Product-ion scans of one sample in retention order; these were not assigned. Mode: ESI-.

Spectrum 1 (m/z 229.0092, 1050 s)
Strong at m/z 229.0091.

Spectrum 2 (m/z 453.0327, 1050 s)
Weak at m/z 316.0432 440.2068 440.3180 440.8495.
Medium at m/z 112.9844 143.0105.
Strong at m/z 213.0137 453.0345.

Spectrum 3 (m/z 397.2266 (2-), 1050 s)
Weak at m/z 154.1071.
Medium at m/z 57.2467 60.2685 60.7955 63.8085 64.1561 69.2156 84.4184 85.2210 124.9942 146.2171 216.0248 216.0506 302.2278 347.8779.
Strong at m/z 96.9588 397.2256.

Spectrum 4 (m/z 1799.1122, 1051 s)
Strong at m/z 176.9358 847.0381.

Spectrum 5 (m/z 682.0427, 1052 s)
Medium at m/z 143.0097 254.3157 303.7631 528.5827.
Strong at m/z 61.0038 213.0136 453.0320.

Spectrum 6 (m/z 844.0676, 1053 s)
Medium at m/z 94.9872 374.2217 507.3421 520.0793 736.0190.
Strong at m/z 217.0348.

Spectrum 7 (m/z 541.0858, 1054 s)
Weak at m/z 257.0028.
Strong at m/z 213.0141 497.0957.

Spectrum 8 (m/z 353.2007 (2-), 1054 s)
Weak at m/z 54.7264 59.3117 60.7609 62.9284 66.4784 74.2552 173.4374 211.1315 236.5189 240.5432 256.2740 266.9861 302.3241 312.9873 332.9839.
Medium at m/z 96.9590 216.4934.
Strong at m/z 353.2005.

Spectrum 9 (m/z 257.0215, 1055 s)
Medium at m/z 216.9884.
Strong at m/z 213.0142 257.0254.

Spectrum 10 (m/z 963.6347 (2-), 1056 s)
Medium at m/z 158.9259 183.1049 200.0641 215.6989 215.7062 218.2793 225.1848 228.2058 228.9240 849.5280 942.2018 1304.3063 1558.1823.
Strong at m/z 210.0171 215.6774 227.2010.

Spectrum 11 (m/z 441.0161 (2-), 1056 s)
Weak at m/z 57.5467 60.8332 89.8905 141.0639 201.0842 223.0561 278.6870 302.1959 329.0475 403.6659.
Medium at m/z 96.9585 215.6581 215.6838.
Strong at m/z 441.0158.

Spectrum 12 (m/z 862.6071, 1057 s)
Medium at m/z 108.9966 134.0625 282.7531 373.0771 534.4219.
Strong at m/z 213.0142 217.2217.

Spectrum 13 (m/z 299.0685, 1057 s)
Weak at m/z 171.9078 178.0506 238.9930 282.2596.
Medium at m/z 213.0141 217.2060.
Strong at m/z 257.0211 278.9859 299.0679.

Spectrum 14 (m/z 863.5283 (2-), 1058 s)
Medium at m/z 60.9603 60.9632 66.8853 90.5269 102.5181 104.7271 119.9007 214.9215 227.3042 302.1905 356.6073 379.8258 490.7432 519.2858 600.4413 838.3771.
Strong at m/z 213.0146 214.9471.

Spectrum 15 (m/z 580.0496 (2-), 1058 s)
Weak at m/z 61.0119 152.3147 171.2724 195.8782 209.7926 367.0362 456.7614 571.1580.
Medium at m/z 302.1859.
Strong at m/z 580.0517.

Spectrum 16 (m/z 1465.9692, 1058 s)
Strong at m/z 193.2251 403.8406 526.8534 717.9534 1143.3700.

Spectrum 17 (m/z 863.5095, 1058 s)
Weak at m/z 213.0373 214.0175 257.0045 387.0245 682.0422.
Medium at m/z 193.0077 347.0121 367.0169 435.0223 580.0500.
Strong at m/z 213.0142.

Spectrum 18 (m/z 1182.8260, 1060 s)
Strong at m/z 125.8648 146.8076 155.0818 155.7527 165.2235 194.3514 706.1863.

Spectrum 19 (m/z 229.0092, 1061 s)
Strong at m/z 229.0091.

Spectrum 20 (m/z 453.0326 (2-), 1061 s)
Weak at m/z 59.7391 69.6272 80.4362 87.4927 134.7619 239.0121 382.2471.
Medium at m/z 60.8847 112.9845 143.0106.
Strong at m/z 213.0145 215.2988 453.0337.

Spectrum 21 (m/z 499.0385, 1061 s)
Medium at m/z 72.0029 237.1897 302.2364 460.0263.
Strong at m/z 453.0342.

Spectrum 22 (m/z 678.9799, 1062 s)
Weak at m/z 76.8709 97.9473 214.7657 361.4294 678.9731.
Medium at m/z 61.0163 314.9857.
Strong at m/z 166.9920.

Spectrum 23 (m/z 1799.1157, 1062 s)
Medium at m/z 220.6886 317.1875 360.5626.
Strong at m/z 302.2386 1799.0931.

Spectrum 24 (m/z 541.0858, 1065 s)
Weak at m/z 61.9279 91.9732 217.0893 257.0047.
Medium at m/z 61.0069 195.0237.
Strong at m/z 213.0139 497.0970.

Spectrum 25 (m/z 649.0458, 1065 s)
Medium at m/z 189.0046 218.9403 435.0231 462.0267 630.9556.
Strong at m/z 649.0464.

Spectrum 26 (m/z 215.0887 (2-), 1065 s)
Medium at m/z 61.0065 63.0842 111.6935 125.8722 128.9951 211.3099 237.1219.
Strong at m/z 166.9922 194.9868.

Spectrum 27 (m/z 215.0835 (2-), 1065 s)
Medium at m/z 60.6539 79.8616 86.1814 119.4961 122.9709 125.8722 128.9950 146.4807 195.0056.
Strong at m/z 166.9914 194.9875 218.9339.

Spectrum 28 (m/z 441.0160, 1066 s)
Weak at m/z 96.9240 119.1606.
Strong at m/z 441.0162.

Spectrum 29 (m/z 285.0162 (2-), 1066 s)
Weak at m/z 61.0087 64.7560 70.3792 109.9335 123.9537 216.9882.
Medium at m/z 217.4090 244.9835 264.9911.
Strong at m/z 257.0215.

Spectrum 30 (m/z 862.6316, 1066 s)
Strong at m/z 61.0032 213.0135 310.3013 435.0259 813.4730.

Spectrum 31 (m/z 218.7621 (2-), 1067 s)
Medium at m/z 51.7839 60.7181 90.0987 104.2538 106.5602 178.9921 190.9894 217.1982.
Strong at m/z 170.9872 198.9821 198.9998 217.2234.

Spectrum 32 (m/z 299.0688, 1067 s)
Weak at m/z 53.9273 61.0074 213.0135 258.9998.
Medium at m/z 217.2156 250.9929.
Strong at m/z 257.0218 278.9845 299.0691.

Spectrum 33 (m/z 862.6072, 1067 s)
Medium at m/z 133.1703 165.9644 263.7737 395.6609.
Strong at m/z 61.0031 213.0143 302.2340 742.3600.

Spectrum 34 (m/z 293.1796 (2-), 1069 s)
Weak at m/z 60.7135 92.9947 193.1588 217.2865 229.0277 242.9866 252.9892 272.9940.
Strong at m/z 96.9590 293.1791.

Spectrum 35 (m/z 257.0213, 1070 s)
Medium at m/z 216.9906 217.9349.
Strong at m/z 213.0138 257.0240.

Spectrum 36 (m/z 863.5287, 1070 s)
Medium at m/z 60.9622 93.0285 93.1254 118.1368 213.0139 302.2381 336.3087 543.0047 625.6143 654.1987.
Strong at m/z 214.9452.

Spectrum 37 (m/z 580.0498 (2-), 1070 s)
Weak at m/z 67.9053 91.3729 122.5240 203.0067 203.6729 237.7325 301.2991 367.0348.
Medium at m/z 60.9597.
Strong at m/z 214.9344 580.0496.

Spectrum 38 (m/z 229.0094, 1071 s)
Strong at m/z 229.0094.

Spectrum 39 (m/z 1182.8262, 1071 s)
Strong at m/z 134.8325 227.1827 613.4600 923.3610.

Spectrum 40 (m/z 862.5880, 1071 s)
Medium at m/z 119.0404 325.2154.
Strong at m/z 125.8785 213.0142 218.8380.

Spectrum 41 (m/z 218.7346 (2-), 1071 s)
Medium at m/z 84.0092 112.0408 154.9913 170.9874 222.9656.
Strong at m/z 60.7213 198.9820 198.9994 217.1642.

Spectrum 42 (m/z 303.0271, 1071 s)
Medium at m/z 109.0126 116.0042 202.0681 216.9882 236.9927 254.9865 282.9785.
Strong at m/z 217.1470 257.0231.

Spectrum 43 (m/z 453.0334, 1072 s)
Weak at m/z 302.2349.
Medium at m/z 112.9844 143.0103.
Strong at m/z 213.0140 453.0340.

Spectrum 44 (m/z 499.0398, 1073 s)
Medium at m/z 213.0126 218.9386 383.2295.
Strong at m/z 453.0326.

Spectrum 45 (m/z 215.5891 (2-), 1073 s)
Medium at m/z 65.4504 71.3401 76.5614 85.3319 91.8371 103.0304 157.8625.
Strong at m/z 125.8722 166.9927 194.9869 218.9252.

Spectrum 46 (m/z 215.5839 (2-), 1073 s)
Medium at m/z 53.7881 67.7842 82.5118 222.1740.
Strong at m/z 61.0060 125.8720 166.9917 194.9863 195.0049 223.3457.

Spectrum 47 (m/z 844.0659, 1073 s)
Medium at m/z 119.0924 514.9799 600.2683.
Strong at m/z 61.0035 302.2388 783.5004 783.6542.

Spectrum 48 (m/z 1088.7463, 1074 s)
Medium at m/z 101.0716 115.0867 186.1246 219.0451 256.2041 467.6827 804.9178 959.4531.
Strong at m/z 143.1181 155.0818 197.1290 1088.7454.

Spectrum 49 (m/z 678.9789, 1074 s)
Weak at m/z 323.1142 458.6670.
Medium at m/z 61.0032 314.9850 678.9825.
Strong at m/z 166.9920.

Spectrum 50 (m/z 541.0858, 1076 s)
Weak at m/z 61.0068 195.0228 257.0029.
Strong at m/z 213.0137 497.0954.

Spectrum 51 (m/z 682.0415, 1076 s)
Medium at m/z 111.1271 186.9472 241.7706 288.8083.
Strong at m/z 61.0144 61.0174 302.1877 453.0318 682.0380.

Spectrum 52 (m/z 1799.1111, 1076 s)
Strong at m/z 274.5014 302.2357 939.9490.

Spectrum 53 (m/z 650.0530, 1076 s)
Strong at m/z 61.0105 96.9353 103.0754 167.8634 207.7730 213.0134 441.1826 503.9131 650.0547.

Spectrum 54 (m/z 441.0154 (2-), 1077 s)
Weak at m/z 60.7086 61.0019 170.7352 195.1834 218.7295 231.3071 238.2063 433.9973.
Medium at m/z 217.4407.
Strong at m/z 441.0157.

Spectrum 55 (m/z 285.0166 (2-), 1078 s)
Weak at m/z 66.2713 66.4854 68.9214 78.7885 81.2704 96.8229 101.8589 104.5876 122.2725 154.5206 184.1116 302.1928.
Medium at m/z 60.7063 216.9898 217.4317 244.9836 264.9900.
Strong at m/z 257.0215.

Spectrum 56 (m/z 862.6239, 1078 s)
Strong at m/z 61.0056 213.0142 744.7010.

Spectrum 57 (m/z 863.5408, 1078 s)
Strong at m/z 61.0049 213.0135 556.8901.

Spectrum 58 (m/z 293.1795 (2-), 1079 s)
Weak at m/z 77.5771 82.2875 92.4505 92.9946 113.4717 143.1356 173.2193 184.2645 193.1589 229.0285 252.9900 272.9982.
Medium at m/z 217.2966.
Strong at m/z 96.9590 293.1793.

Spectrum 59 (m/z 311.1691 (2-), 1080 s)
Weak at m/z 57.3412 60.7141 63.4420 84.1034 130.6100 130.7017 138.4805 174.9563 183.0116 185.2789 192.3658 217.3133 217.3372 290.9868.
Strong at m/z 311.1689.

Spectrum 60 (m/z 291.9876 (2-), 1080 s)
Weak at m/z 61.0085.
Strong at m/z 228.0251 291.9872.

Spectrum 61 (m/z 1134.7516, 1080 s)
Strong at m/z 99.9872 217.0951 302.1890 486.8669 673.6145 705.1188.

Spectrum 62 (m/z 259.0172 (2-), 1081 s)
Weak at m/z 56.0532 58.8158 58.8727 60.6846 143.0103 163.0174 189.0169 190.9912 192.1123 192.9890 211.0163 217.9733 218.9869 230.9860 239.0139.
Medium at m/z 213.0137.
Strong at m/z 259.0174.

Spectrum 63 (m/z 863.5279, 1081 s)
Medium at m/z 223.9552.
Strong at m/z 61.0034 124.8403 125.0634 213.0134.

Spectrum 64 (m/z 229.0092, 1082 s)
Strong at m/z 229.0090.

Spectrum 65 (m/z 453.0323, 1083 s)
Weak at m/z 51.9797 58.9343 126.0861.
Medium at m/z 143.0107.
Strong at m/z 213.0140 453.0335.

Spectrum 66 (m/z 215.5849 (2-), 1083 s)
Medium at m/z 60.7212 66.4529 69.7434 70.2725 102.9628 120.3327 166.9924 167.0093.
Strong at m/z 125.8720 157.8622 194.9876 217.1549.

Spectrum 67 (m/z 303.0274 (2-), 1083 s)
Medium at m/z 50.8180 55.4427 61.0069 74.0606 79.5367 148.1199 202.8293 204.7852 216.9885 244.6740 262.9939 282.9803.
Strong at m/z 257.0223.

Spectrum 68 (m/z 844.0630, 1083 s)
Strong at m/z 61.0035 71.1181 76.0230.

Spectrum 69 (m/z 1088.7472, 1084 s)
Medium at m/z 101.0708 186.1248 256.2029 419.3864 615.2246 705.1823.
Strong at m/z 143.1178 155.0818 197.1287 1088.7544.

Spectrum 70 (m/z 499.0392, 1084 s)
Medium at m/z 61.0040 62.0758 76.9912 213.0137 215.2614 294.0518 409.7870 442.8073.
Strong at m/z 453.0353.

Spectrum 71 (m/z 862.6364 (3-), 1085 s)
Strong at m/z 288.4525 302.2353 1043.2821 2355.8899.

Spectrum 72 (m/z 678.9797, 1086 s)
Medium at m/z 61.0033 74.9042 159.7988 678.9883.
Strong at m/z 166.9918.

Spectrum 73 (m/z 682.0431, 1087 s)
Medium at m/z 55.9233 61.0039 64.0239 81.9956 143.0108 215.0667 215.1022 282.9710 308.1586 482.8235.
Strong at m/z 213.0144 302.2398 453.0342 682.0381.

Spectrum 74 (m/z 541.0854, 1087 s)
Weak at m/z 61.0086 91.9723 239.9749 257.0033 312.3250.
Medium at m/z 61.0056 195.0234.
Strong at m/z 213.0138 497.0969.

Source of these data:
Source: Mus musculus
Mass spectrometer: Thermo Q Exactive HF-X Orbitrap
Study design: Mice carrying the p53 K316P mutation, which shifts p53 toward the cytoplasm, show higher liver lipid levels. Liver lipidomics compared four wild type and four K316P mutant mice to probe the mechanism.
Sample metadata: extract: water/methanol/MTBE liquid-liquid partition; material: liver; strain: C57BL/6J; method: reversed phase C18 lipidomics, positive/negative switching; genotype: p53 K316P mutant
Project: p53 K316P mutation results in increased liver triglyceride levels and increased rates of de novo lipogenesis.
